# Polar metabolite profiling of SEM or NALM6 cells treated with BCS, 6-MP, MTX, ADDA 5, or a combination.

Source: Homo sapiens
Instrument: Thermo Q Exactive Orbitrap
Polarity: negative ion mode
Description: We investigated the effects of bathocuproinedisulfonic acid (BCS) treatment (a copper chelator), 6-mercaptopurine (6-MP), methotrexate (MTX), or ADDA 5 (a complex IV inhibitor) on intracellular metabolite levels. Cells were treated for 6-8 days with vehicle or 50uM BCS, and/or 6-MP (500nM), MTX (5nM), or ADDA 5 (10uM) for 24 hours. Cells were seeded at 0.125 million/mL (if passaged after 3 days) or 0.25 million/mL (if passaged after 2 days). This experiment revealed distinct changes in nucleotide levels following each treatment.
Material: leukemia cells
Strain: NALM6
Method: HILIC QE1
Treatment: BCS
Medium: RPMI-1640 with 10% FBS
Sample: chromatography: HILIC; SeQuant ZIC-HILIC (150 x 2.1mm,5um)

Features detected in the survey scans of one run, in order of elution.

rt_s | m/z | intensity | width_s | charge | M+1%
462 | 259.046 | 4.6e5 | 4 | - | -
462 | 578.949 | 4.6e5 | 4 | 1 | 12
462 | 373.014 | 4.6e5 | 3 | - | -
462 | 378.037 | 4.5e5 | 4 | - | -
462 | 321.081 | 4.4e5 | 4 | - | -
462 | 244.023 | 4.4e5 | 3 | - | -
462 | 394.993 | 4.4e5 | 4 | - | -
462 | 428.096 | 4.3e5 | 3 | - | -
462 | 303.037 | 4.2e5 | 3 | - | -
462 | 293.063 | 4.2e5 | 3 | - | -
462 | 237.062 | 4.1e5 | 3 | - | -
463 | 99.009 | 5.1e6 | 29 | - | -
463 | 197.808 | 4.8e6 | 10 | - | -
463 | 195.811 | 3.9e6 | 10 | - | -
463 | 98.967 | 3.4e6 | 18 | - | -
463 | 145.061 | 3.2e6 | 5 | - | -
463 | 199.805 | 2.5e6 | 10 | - | -
463 | 133.014 | 1.7e6 | 24 | - | -
463 | 133.041 | 1.2e6 | 10 | - | -
463 | 139.051 | 7.2e5 | 11 | - | -
463 | 132.868 | 4.5e5 | 19 | - | -
465 | 383.986 | 6.1e6 | 5 | 1 | 13
465 | 563.949 | 5.6e6 | 5 | - | -
465 | 331.072 | 5.1e6 | 5 | 1 | 14
465 | 208.986 | 4.3e6 | 14 | - | -
465 | 245.031 | 3.9e6 | 11 | - | -
465 | 139.985 | 3.5e6 | 11 | - | -
465 | 255.993 | 3.2e6 | 4 | 1 | 10
465 | 320.063 | 3.1e6 | 5 | 1 | 21
465 | 307.048 | 3.1e6 | 4 | 1 | 10
465 | 382.966 | 2.7e6 | 4 | - | -
465 | 215.033 | 2.5e6 | 13 | - | -
465 | 169.062 | 2.4e6 | 10 | - | -
465 | 137.036 | 2.3e6 | 14 | - | -
465 | 335.017 | 2.3e6 | 5 | 1 | 16
465 | 249.062 | 2.1e6 | 4 | 1 | 14
465 | 190.036 | 2.0e6 | 31 | - | -
465 | 698.080 | 1.9e6 | 5 | 1 | 31
465 | 372.024 | 1.7e6 | 4 | - | -
465 | 277.057 | 1.7e6 | 5 | - | -
465 | 703.997 | 1.6e6 | 6 | - | -
465 | 75.009 | 1.6e6 | 50 | - | -
465 | 210.983 | 1.5e6 | 14 | - | -
465 | 261.062 | 1.5e6 | 5 | - | -
465 | 364.992 | 1.4e6 | 5 | - | -
465 | 212.003 | 1.3e6 | 8 | - | -
465 | 576.032 | 1.2e6 | 4 | 1 | 20
465 | 141.020 | 1.2e6 | 14 | - | -
465 | 426.938 | 1.2e6 | 5 | 1 | 25
465 | 276.073 | 1.2e6 | 5 | - | -
465 | 302.052 | 1.2e6 | 5 | - | -
465 | 263.041 | 1.1e6 | 5 | - | -
465 | 409.100 | 1.1e6 | 5 | 1 | 15
465 | 249.026 | 1.0e6 | 5 | - | -
465 | 259.985 | 1.0e6 | 5 | - | -
465 | 287.041 | 1.0e6 | 5 | - | -
465 | 121.041 | 1.0e6 | 15 | - | -
465 | 333.028 | 9.7e5 | 4 | - | -
465 | 143.035 | 9.4e5 | 19 | - | -
465 | 155.993 | 9.3e5 | 21 | - | -
465 | 419.065 | 9.1e5 | 5 | - | -
465 | 272.089 | 8.6e5 | 4 | - | -
465 | 291.084 | 8.5e5 | 5 | - | -
465 | 184.992 | 8.3e5 | 11 | - | -
465 | 181.992 | 8.1e5 | 15 | - | -
465 | 166.015 | 7.8e5 | 18 | - | -
465 | 217.030 | 7.8e5 | 10 | - | -
465 | 334.077 | 7.8e5 | 5 | - | -
465 | 230.067 | 7.8e5 | 5 | - | -
465 | 276.988 | 7.7e5 | 5 | - | -
465 | 345.028 | 7.4e5 | 4 | - | -
465 | 469.101 | 6.8e5 | 3 | - | -
465 | 138.002 | 6.8e5 | 14 | - | -
465 | 191.037 | 6.7e5 | 10 | - | -
465 | 167.005 | 6.7e5 | 16 | - | -
465 | 334.047 | 6.5e5 | 4 | - | -
465 | 201.041 | 6.5e5 | 14 | - | -
465 | 153.031 | 6.3e5 | 23 | - | -
465 | 350.976 | 6.1e5 | 5 | - | -
465 | 137.007 | 6.1e5 | 6 | - | -
465 | 217.036 | 6.1e5 | 13 | - | -
465 | 251.078 | 5.9e5 | 5 | - | -
465 | 308.068 | 5.8e5 | 3 | - | -
465 | 171.041 | 5.8e5 | 10 | - | -
465 | 162.041 | 5.7e5 | 14 | - | -
465 | 505.003 | 5.7e5 | 5 | - | -
465 | 294.084 | 5.5e5 | 5 | - | -
465 | 171.007 | 5.4e5 | 10 | - | -
465 | 444.008 | 5.4e5 | 4 | - | -
465 | 269.015 | 5.4e5 | 4 | - | -
465 | 201.802 | 5.4e5 | 6 | - | -
465 | 138.015 | 5.4e5 | 8 | - | -
465 | 83.025 | 5.4e5 | 31 | - | -
465 | 377.054 | 5.4e5 | 5 | - | -
465 | 137.025 | 5.3e5 | 14 | - | -
465 | 339.996 | 5.3e5 | 5 | - | -
465 | 377.073 | 5.2e5 | 5 | - | -
465 | 153.020 | 5.2e5 | 18 | - | -
465 | 174.013 | 5.1e5 | 14 | - | -
465 | 293.177 | 4.9e5 | 5 | - | -
465 | 140.036 | 4.9e5 | 18 | - | -
465 | 454.058 | 4.9e5 | 6 | - | -
465 | 380.065 | 4.8e5 | 5 | - | -
465 | 405.068 | 4.8e5 | 3 | - | -
465 | 184.025 | 4.6e5 | 14 | - | -
465 | 347.061 | 4.5e5 | 4 | - | -
465 | 170.046 | 4.5e5 | 11 | - | -
465 | 379.089 | 4.5e5 | 5 | - | -
465 | 173.046 | 4.4e5 | 14 | - | -
465 | 262.057 | 4.3e5 | 5 | - | -
465 | 185.987 | 4.3e5 | 21 | - | -
465 | 362.994 | 4.2e5 | 12 | - | -
465 | 154.981 | 4.2e5 | 21 | - | -
465 | 295.067 | 4.2e5 | 3 | - | -
465 | 448.020 | 4.1e5 | 4 | - | -
465 | 387.106 | 4.1e5 | 5 | - | -
466 | 335.063 | 2.2e6 | 10 | - | -
467 | 94.981 | 4.2e6 | 15 | - | -
467 | 435.079 | 3.1e6 | 10 | 1 | 17
467 | 540.055 | 2.3e6 | 9 | 1 | 17
467 | 149.036 | 2.1e6 | 11 | - | -
467 | 151.051 | 1.9e6 | 10 | - | -
467 | 662.104 | 1.8e6 | 11 | - | -
467 | 88.004 | 1.7e6 | 19 | - | -
467 | 126.020 | 1.2e6 | 27 | - | -
467 | 130.015 | 1.2e6 | 21 | - | -
467 | 170.010 | 1.1e6 | 16 | - | -
467 | 88.041 | 1.1e6 | 16 | - | -
467 | 122.025 | 9.4e5 | 24 | - | -
467 | 142.015 | 9.2e5 | 19 | - | -
467 | 109.041 | 8.7e5 | 19 | - | -
467 | 130.051 | 8.1e5 | 16 | - | -
467 | 199.073 | 7.6e5 | 10 | - | -
467 | 148.033 | 7.3e5 | 19 | - | -
467 | 198.004 | 7.1e5 | 14 | - | -
467 | 172.025 | 6.2e5 | 19 | - | -
467 | 306.052 | 5.5e5 | 5 | - | -
467 | 98.025 | 5.3e5 | 26 | - | -
467 | 259.978 | 5.2e5 | 4 | - | -
467 | 174.041 | 5.0e5 | 14 | - | -
467 | 202.036 | 5.0e5 | 21 | - | -
467 | 183.013 | 4.9e5 | 21 | - | -
467 | 351.495 | 4.8e5 | 5 | 2 | 61
467 | 280.029 | 4.7e5 | 8 | - | -
467 | 129.031 | 4.4e5 | 18 | - | -
467 | 212.075 | 4.4e5 | 11 | - | -
467 | 461.013 | 4.4e5 | 5 | - | -
467 | 428.096 | 4.3e5 | 4 | - | -
467 | 193.008 | 4.0e5 | 21 | - | -
471 | 127.051 | 5.9e6 | 15 | - | -
471 | 101.025 | 4.0e6 | 16 | - | -
471 | 80.965 | 1.3e6 | 18 | - | -
471 | 349.059 | 1.2e6 | 5 | 1 | 13
471 | 168.984 | 8.1e5 | 21 | - | -
471 | 123.009 | 7.7e5 | 19 | - | -
471 | 663.107 | 5.5e5 | 5 | 1 | 23
471 | 125.036 | 5.2e5 | 16 | - | -
471 | 86.025 | 4.7e5 | 16 | - | -
471 | 166.999 | 4.2e5 | 13 | - | -
471 | 134.048 | 4.2e5 | 13 | - | -
475 | 85.004 | 8.6e5 | 23 | - | -
475 | 84.009 | 6.5e5 | 5 | - | -
476 | 563.949 | 6.2e6 | 3 | 1 | 27
476 | 245.031 | 5.3e6 | 3 | 1 | 10
476 | 119.035 | 5.3e6 | 6 | - | -
476 | 151.004 | 4.9e6 | 11 | - | -
476 | 331.073 | 4.8e6 | 3 | - | -
476 | 217.047 | 4.6e6 | 10 | - | -
476 | 374.042 | 4.5e6 | 3 | - | -
476 | 226.997 | 3.6e6 | 3 | - | -
476 | 322.022 | 3.4e6 | 3 | 1 | 9
476 | 358.047 | 3.0e6 | 4 | - | -
476 | 265.057 | 2.8e6 | 3 | - | -
476 | 209.031 | 2.7e6 | 5 | - | -
476 | 89.025 | 2.6e6 | 27 | - | -
476 | 435.079 | 2.2e6 | 3 | - | -
476 | 117.019 | 2.2e6 | 21 | - | -
476 | 371.020 | 1.9e6 | 3 | - | -
476 | 349.059 | 1.9e6 | 3 | - | -
476 | 335.017 | 1.9e6 | 3 | - | -
476 | 189.004 | 1.8e6 | 6 | - | -
476 | 247.046 | 1.7e6 | 3 | 1 | 14
476 | 199.036 | 1.7e6 | 10 | - | -
476 | 317.033 | 1.6e6 | 4 | - | -
476 | 337.042 | 1.6e6 | 3 | - | -
476 | 203.020 | 1.6e6 | 19 | - | -
476 | 231.062 | 1.6e6 | 3 | - | -
476 | 383.986 | 1.6e6 | 3 | - | -
476 | 335.063 | 1.5e6 | 3 | - | -
476 | 271.005 | 1.4e6 | 3 | - | -
476 | 363.038 | 1.4e6 | 3 | 1 | 17
476 | 138.986 | 1.3e6 | 23 | - | -
476 | 277.057 | 1.3e6 | 3 | - | -
476 | 320.063 | 1.3e6 | 3 | - | -
476 | 838.135 | 1.1e6 | 5 | - | -
476 | 249.022 | 1.1e6 | 3 | - | -
476 | 228.994 | 1.0e6 | 3 | - | -
476 | 320.965 | 1.0e6 | 4 | - | -
476 | 249.062 | 1.0e6 | 3 | - | -
476 | 339.058 | 9.9e5 | 4 | - | -
